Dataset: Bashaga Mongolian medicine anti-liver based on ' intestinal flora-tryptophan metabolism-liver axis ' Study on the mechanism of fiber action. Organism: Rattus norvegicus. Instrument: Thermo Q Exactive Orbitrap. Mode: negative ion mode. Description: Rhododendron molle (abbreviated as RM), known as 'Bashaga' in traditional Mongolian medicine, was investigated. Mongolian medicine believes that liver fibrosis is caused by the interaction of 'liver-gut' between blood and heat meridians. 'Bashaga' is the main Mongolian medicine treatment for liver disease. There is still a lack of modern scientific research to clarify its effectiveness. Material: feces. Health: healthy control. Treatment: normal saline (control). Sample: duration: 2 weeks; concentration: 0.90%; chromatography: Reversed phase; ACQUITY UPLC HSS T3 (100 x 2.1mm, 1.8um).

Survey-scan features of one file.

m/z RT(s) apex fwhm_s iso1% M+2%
643.3236 363 7.2e4 9 - -
626.3326 363 7.2e4 9 47 -
474.2627 363 6.3e4 9 - -
489.3223 363 5.5e4 15 - -
368.2806 363 4.6e4 9 - -
501.2887 363 3.5e4 17 - -
211.9208 363 2.9e4 48 - -
462.3304 363 2.6e4 13 - -
344.8647 363 1.9e4 48 - -
212.9871 363 1.2e4 22 - -
188.9411 363 1.2e4 24 - -
265.2173 365 1.9e5 11 16 -
469.2960 365 1.3e5 11 - -
263.8662 365 4.9e4 87 - -
659.3180 365 3.4e4 11 - -
223.2064 365 3.4e4 11 - -
485.2915 365 3.0e4 17 - -
490.3254 365 2.9e4 13 - -
234.8555 365 2.9e4 33 - -
340.8357 365 2.8e4 24 - -
285.9519 365 2.8e4 26 - -
618.3033 365 2.4e4 9 - -
507.2959 365 1.5e4 20 - -
549.3436 365 1.5e4 13 - -
296.8386 365 1.4e4 22 - -
151.0390 365 1.4e4 20 - -
453.7861 365 1.4e4 41 - -
297.1131 365 1.2e4 17 - -
596.3227 367 3.6e5 15 42 -
538.1875 367 1.5e5 9 - -
523.2402 367 1.0e5 9 - -
283.1915 367 5.0e4 11 - -
511.2729 367 4.8e4 24 - -
569.3131 367 3.8e4 11 - -
241.9114 367 3.5e4 74 - -
279.8609 367 3.4e4 83 - -
498.2630 367 2.7e4 15 - -
169.8866 367 2.4e4 30 - -
315.8252 367 2.3e4 59 - -
462.2685 367 2.0e4 13 - -
225.0554 367 1.1e4 22 - -
305.1758 369 4.0e5 7 - -
523.3098 369 1.5e5 9 - -
509.2886 369 1.5e5 33 29 -
342.8440 369 1.0e5 63 - -
562.3149 369 9.4e4 9 - -
249.1131 369 7.7e4 11 - -
475.3435 369 7.1e4 28 - -
411.1475 369 6.9e4 17 - -
379.2107 369 4.4e4 11 - -
476.3465 369 3.8e4 13 - -
476.7758 369 3.7e4 41 - -
381.2265 369 3.2e4 15 - -
413.1630 369 3.2e4 11 - -
164.0343 369 2.7e4 13 - -
383.9566 369 2.2e4 13 - -
571.7091 369 2.1e4 15 - -
445.2958 371 1.1e5 11 - -
387.2541 371 9.2e4 13 - -
405.2313 371 4.9e4 9 - -
339.2540 371 3.4e4 11 - -
479.3743 371 2.5e4 24 - -
163.0221 371 1.8e4 50 - -
388.3069 373 1.1e5 13 - -
491.3382 373 6.0e4 111 41 -
223.1336 373 4.2e4 13 - -
287.7985 373 3.2e4 44 - -
161.8489 373 3.0e4 22 - -
191.9278 373 2.9e4 48 - -
409.2360 373 2.6e4 17 - -
421.1902 373 2.5e4 13 - -
515.7735 373 2.3e4 26 - -
225.8969 373 2.2e4 52 - -
224.9206 373 2.2e4 30 - -
621.4003 376 2.7e5 9 - -
447.3117 376 1.3e5 11 - -
295.1550 376 1.1e5 9 - -
503.3379 376 9.0e4 11 - -
331.1914 376 8.7e4 11 - -
433.3322 376 8.1e4 7 - -
620.1691 376 7.4e4 11 - -
377.2097 376 7.0e4 9 - -
363.8759 376 2.1e4 50 - -
515.3018 376 2.0e4 28 - -
241.8889 376 2.0e4 22 - -
339.2170 376 1.9e4 11 - -
231.8944 376 1.7e4 15 - -
455.3168 378 2.8e5 7 - -
468.2365 378 8.3e4 13 - -
459.3121 378 8.2e4 15 39 -
501.3431 378 4.8e4 9 - -
509.2529 378 4.1e4 20 - -
513.2887 378 3.0e4 20 - -
295.1913 378 2.9e4 11 - -
159.8591 378 2.4e4 52 - -
209.9183 378 2.3e4 33 - -
353.2334 378 1.3e4 28 - -
309.2070 380 8.7e4 13 - -
249.1493 380 7.9e4 7 - -
287.2229 380 6.2e4 15 - -
